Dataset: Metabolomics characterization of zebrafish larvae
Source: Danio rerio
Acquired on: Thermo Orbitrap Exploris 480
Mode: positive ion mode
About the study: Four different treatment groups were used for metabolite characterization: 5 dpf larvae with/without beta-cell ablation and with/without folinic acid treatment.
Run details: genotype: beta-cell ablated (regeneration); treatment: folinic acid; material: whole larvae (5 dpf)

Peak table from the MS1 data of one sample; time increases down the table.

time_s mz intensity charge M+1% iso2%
124 466.176 3.4e5 1 19 -
124 380.247 2.9e5 1 23 -
124 449.149 2.6e5 1 19 -
124 314.106 1.2e5 - - -
124 233.190 1.1e5 - - -
124 266.026 1.0e5 - - -
124 232.027 9.4e4 - - -
124 635.205 7.5e4 - - -
124 249.000 4.5e5 - - -
124 304.121 1.5e5 - - -
124 169.043 1.2e5 - - -
125 383.331 2.4e5 1 29 -
125 85.076 2.1e5 - - -
125 274.011 1.7e5 - - -
125 274.111 8.5e4 - - -
126 436.379 5.9e5 1 31 -
126 276.126 5.7e5 1 15 -
126 402.158 4.7e5 1 21 -
126 388.143 4.6e5 1 19 -
126 346.168 3.7e5 1 20 -
126 280.158 3.3e5 1 14 -
126 348.184 3.1e5 1 17 -
126 374.200 3.0e5 1 18 -
126 354.173 2.6e5 1 21 -
126 444.242 2.4e5 1 23 -
126 374.127 2.1e5 1 23 -
126 470.257 1.8e5 - - -
126 266.142 1.6e5 - - -
126 376.143 1.4e5 - - -
126 372.184 1.3e5 - - -
126 493.259 1.1e5 1 26 -
126 415.321 9.8e4 - - -
126 290.069 8.8e4 - - -
126 219.174 7.2e4 - - -
126 393.170 7.1e4 - - -
127 362.200 1.8e5 1 20 -
127 253.086 1.7e5 - - -
127 468.191 1.2e5 - - -
127 537.284 9.8e4 1 31 -
127 458.221 9.4e4 - - -
127 498.213 8.6e4 - - -
127 446.180 8.4e4 - - -
127 225.091 8.4e4 - - -
127 451.165 5.4e5 1 20 -
127 476.231 3.5e5 1 24 -
127 264.127 2.6e5 1 12 -
127 366.231 2.2e5 1 14 -
127 430.262 1.3e5 1 24 -
127 442.226 1.0e5 - - -
128 548.326 2.6e5 1 33 -
128 334.169 1.7e5 - - -
128 581.311 7.2e4 - - -
129 322.168 4.5e5 1 14 -
129 274.184 7.8e4 - - -
129 353.269 7.5e4 - - -
129 350.200 5.7e5 1 17 -
129 352.215 3.2e5 1 18 -
129 392.186 2.6e5 1 26 -
129 312.217 2.3e5 1 18 -
129 330.137 2.2e5 1 17 -
129 253.122 1.1e5 - - -
129 520.258 7.2e4 - - -
130 260.168 3.6e5 1 13 -
130 252.126 1.7e5 - - -
130 370.145 1.2e5 - - -
130 416.137 7.4e4 - - -
131 386.163 6.4e5 1 18 -
131 430.380 5.4e5 1 32 8
131 320.153 4.4e5 1 16 -
131 429.373 4.2e5 - - -
131 341.154 3.1e5 1 25 -
131 624.447 3.0e5 1 45 -
131 250.111 2.9e5 1 11 -
131 426.195 1.4e5 1 28 -
131 610.432 1.3e5 1 36 -
131 381.146 1.0e5 - - -
131 606.413 9.9e4 1 57 -
131 323.143 8.9e4 - - -
131 321.193 8.3e4 - - -
131 350.163 7.8e4 - - -
131 306.173 5.7e5 1 15 -
131 338.200 2.2e5 1 22 42
131 272.222 1.4e5 - - -
131 360.275 9.8e4 - - -
131 303.136 9.5e4 - - -
131 346.132 9.5e4 - - -
132 499.353 2.4e5 1 30 -
132 372.275 1.0e5 - - -
132 236.165 9.7e4 - - -
133 336.184 4.8e5 - - -
133 328.212 3.7e5 - - -
133 318.173 3.2e5 - - -
133 299.162 1.8e5 - - -
133 349.274 1.7e5 - - -
133 335.220 1.3e5 - - -
133 596.416 1.0e5 - - -
133 349.199 8.9e4 - - -
133 230.012 7.8e4 - - -
133 308.153 7.2e4 - - -
133 372.147 1.3e5 - - -
